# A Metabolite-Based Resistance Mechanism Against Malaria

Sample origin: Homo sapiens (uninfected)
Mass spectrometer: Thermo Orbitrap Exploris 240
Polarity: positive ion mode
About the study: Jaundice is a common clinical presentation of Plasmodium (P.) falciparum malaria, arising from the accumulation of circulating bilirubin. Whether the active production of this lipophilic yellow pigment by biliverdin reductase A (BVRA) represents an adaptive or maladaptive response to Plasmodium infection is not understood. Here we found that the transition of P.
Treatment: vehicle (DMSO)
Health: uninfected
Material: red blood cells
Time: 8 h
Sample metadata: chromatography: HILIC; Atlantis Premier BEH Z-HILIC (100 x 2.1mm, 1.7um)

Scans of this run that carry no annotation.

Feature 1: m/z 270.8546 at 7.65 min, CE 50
productMz <- c(57.5085, 58.0766, 82.3474)
relInt <- c(100, 89, 97)

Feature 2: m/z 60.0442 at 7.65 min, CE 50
productMz <- c(41.9404, 42.0338, 43.0177, 47.7384, 56.5019, 60.0443)
relInt <- c(1, 2, 34, 1, 1, 100)

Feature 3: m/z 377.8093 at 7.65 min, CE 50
productMz <- c(81.2138, 85.7405, 90.6038, 93.4602, 108.0432, 123.9284, 176.7157, 189.7137)
relInt <- c(96, 90, 86, 100, 81, 87, 82, 90)

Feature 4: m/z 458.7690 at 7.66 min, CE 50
productMz <- c(122.9244, 206.8857)
relInt <- c(100, 22)

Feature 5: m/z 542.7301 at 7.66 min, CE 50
productMz <- c(122.9244, 206.8857)
relInt <- c(100, 39)

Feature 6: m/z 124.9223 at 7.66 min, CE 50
productMz <- c(40.9612, 124.9223)
relInt <- c(100, 2)

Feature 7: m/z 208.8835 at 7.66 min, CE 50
productMz <- c(94.8603, 122.9243, 124.9224, 181.8699)
relInt <- c(6, 51, 100, 6)

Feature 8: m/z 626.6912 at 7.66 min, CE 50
productMz <- c(122.9243, 200.0524, 206.8856, 206.9089, 290.8471, 476.5210)
relInt <- c(100, 2, 50, 3, 10, 2)

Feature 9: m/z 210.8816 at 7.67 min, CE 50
productMz <- c(47.4220, 56.2462, 66.2693, 74.1520, 115.8310, 124.9228, 148.4722, 168.3690, 178.1737)
relInt <- c(59, 59, 57, 59, 71, 100, 59, 56, 53)

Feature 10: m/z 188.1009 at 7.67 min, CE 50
productMz <- c(53.9767, 125.0695, 129.0641, 142.0956, 144.0925)
relInt <- c(56, 65, 97, 100, 51)

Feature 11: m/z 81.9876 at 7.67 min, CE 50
productMz <- c(40.9612, 56.1122, 59.3288, 67.9171)
relInt <- c(100, 7, 7, 7)

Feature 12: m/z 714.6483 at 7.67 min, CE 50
productMz <- c(122.9242, 124.9225, 206.8852, 208.8836, 270.2947, 499.3524)
relInt <- c(100, 62, 38, 34, 13, 13)
